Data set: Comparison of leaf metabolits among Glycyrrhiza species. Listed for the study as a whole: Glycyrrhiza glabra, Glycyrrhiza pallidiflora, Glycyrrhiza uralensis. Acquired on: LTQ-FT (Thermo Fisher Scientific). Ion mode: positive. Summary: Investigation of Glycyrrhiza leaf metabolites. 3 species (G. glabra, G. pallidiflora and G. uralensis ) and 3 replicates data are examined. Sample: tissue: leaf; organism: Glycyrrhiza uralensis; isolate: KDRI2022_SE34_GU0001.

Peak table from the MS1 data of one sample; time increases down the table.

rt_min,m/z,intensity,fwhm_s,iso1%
37.21,815.373,1.7e4,10,-
37.21,833.334,1.6e4,9,-
37.24,710.397,2.3e4,31,-
37.24,819.365,2.2e4,9,-
37.24,692.387,1.8e4,21,-
37.27,881.419,7.3e4,9,54
37.27,898.446,3.9e4,9,53
37.27,331.082,2.2e4,12,-
37.27,903.401,1.9e4,9,46
37.27,540.947,1.7e4,23,-
37.27,713.301,1.5e4,19,-
37.29,702.273,4.8e4,9,37
37.29,842.312,2.4e4,9,-
37.29,810.401,2.4e4,41,-
37.29,659.311,1.8e4,7,-
37.31,547.146,5.7e4,8,-
37.31,271.188,2.0e4,22,-
37.31,612.251,1.7e4,7,-
37.31,496.226,1.5e4,11,-
37.34,975.481,5.8e4,11,51
37.34,811.421,5.8e4,40,-
37.34,309.998,4.3e4,42,-
37.34,676.219,1.9e4,12,-
37.34,361.092,1.6e4,6,-
37.36,308.001,6.0e4,46,-
37.36,970.526,4.6e4,10,53
37.36,935.486,1.6e4,11,-
37.38,549.125,8.7e4,7,43
37.38,502.227,6.8e4,8,22
37.38,571.107,2.4e4,7,-
37.38,635.199,2.2e4,7,-
37.41,811.922,2.0e4,34,-
37.41,566.152,1.7e4,11,-
37.43,399.205,5.9e4,11,24
37.43,549.162,1.9e4,8,-
37.43,718.267,1.7e4,10,-
37.43,234.134,1.6e4,10,-
37.45,623.299,6.8e4,8,54
37.45,789.336,3.2e4,8,66
37.45,702.450,1.6e4,11,-
